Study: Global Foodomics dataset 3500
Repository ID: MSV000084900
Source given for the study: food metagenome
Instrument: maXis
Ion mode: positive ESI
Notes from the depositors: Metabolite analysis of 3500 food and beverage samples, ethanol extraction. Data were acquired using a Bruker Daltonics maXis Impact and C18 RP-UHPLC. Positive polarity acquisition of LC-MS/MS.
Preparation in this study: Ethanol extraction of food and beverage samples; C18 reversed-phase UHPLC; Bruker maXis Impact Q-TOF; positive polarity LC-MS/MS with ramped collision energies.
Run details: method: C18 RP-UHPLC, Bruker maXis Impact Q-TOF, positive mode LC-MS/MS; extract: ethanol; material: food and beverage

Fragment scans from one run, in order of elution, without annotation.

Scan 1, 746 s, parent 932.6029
major (over 40%): 932.6035
moderate (10 to 40%): 286.0842, 332.0895, 601.5214
minor (up to 10%): 287.0839, 333.0919, 602.5249, 623.5021, 624.5081, 928.5657, 929.5759

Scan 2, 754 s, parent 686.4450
major (over 40%): 617.5124, 618.5134
moderate (10 to 40%): 619.5181, 686.4408
minor (up to 10%): 90.9764

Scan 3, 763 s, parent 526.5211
major (over 40%): 270.2787, 283.2648, 526.5198
moderate (10 to 40%): 271.2826, 284.2671, 288.2860, 523.6005, 524.6072
minor (up to 10%): 88.0749

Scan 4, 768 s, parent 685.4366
major (over 40%): 685.4371
moderate (10 to 40%): 617.5114, 618.5127
minor (up to 10%): 619.5193
